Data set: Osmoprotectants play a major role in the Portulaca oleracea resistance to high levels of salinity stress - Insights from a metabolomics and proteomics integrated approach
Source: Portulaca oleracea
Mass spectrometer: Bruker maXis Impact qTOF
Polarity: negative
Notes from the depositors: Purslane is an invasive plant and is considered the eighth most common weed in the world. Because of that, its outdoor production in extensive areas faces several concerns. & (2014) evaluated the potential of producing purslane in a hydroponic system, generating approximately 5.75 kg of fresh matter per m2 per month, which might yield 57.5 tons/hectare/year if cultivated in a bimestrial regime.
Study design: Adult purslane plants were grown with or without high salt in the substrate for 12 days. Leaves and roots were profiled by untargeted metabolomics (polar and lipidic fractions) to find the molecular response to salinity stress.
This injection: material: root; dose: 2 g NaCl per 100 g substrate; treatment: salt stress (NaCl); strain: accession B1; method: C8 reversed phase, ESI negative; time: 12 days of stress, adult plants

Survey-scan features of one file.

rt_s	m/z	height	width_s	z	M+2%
5	601.979	1.3e6	2	1	1
5	1033.988	1.3e6	3	1	2
5	1333.969	1.1e6	3	1	3
5	1305.949	2.0e4	2	1	-
5	1334.828	1.2e4	2	-	-
5	1034.737	3.3e3	3	-	-
6	1633.950	3.7e5	3	1	3
6	301.998	2.6e5	2	1	-
6	1555.932	8.6e3	2	-	-
6	1055.964	3.8e3	3	-	-
6	407.969	1.9e3	2	-	-
6	520.909	1.6e4	3	-	-
6	384.934	1.0e4	4	-	-
6	656.882	4.5e3	3	-	-
7	615.995	1.3e6	2	1	-
7	1566.961	4.5e4	2	1	-
7	1267.982	6.8e3	2	-	-
7	792.856	3.2e3	4	-	-
7	966.000	5.3e5	2	1	-
7	316.013	1.1e5	2	1	-
7	734.006	3.9e4	4	1	-
7	666.019	3.8e4	2	1	-
7	556.001	3.5e4	2	1	-
7	585.982	4.0e3	4	-	-
8	629.972	1.3e3	2	-	-
10	310.930	9.3e2	3	-	-
19	310.930	9.9e2	3	-	-
20	384.935	1.2e3	7	-	-
28	316.947	1.9e3	44	-	-
32	384.934	1.0e3	4	-	-
56	377.086	2.7e3	3	-	-
57	341.109	4.0e3	4	-	-
57	315.108	1.7e3	3	-	-
57	387.114	1.3e3	2	-	-
58	455.101	8.3e2	2	-	-
58	313.072	1.9e4	3	1	-
58	316.947	1.5e3	2	-	-
68	311.169	1.5e3	4	-	-
70	325.184	1.5e3	4	-	-
85	316.948	1.8e3	103	-	-
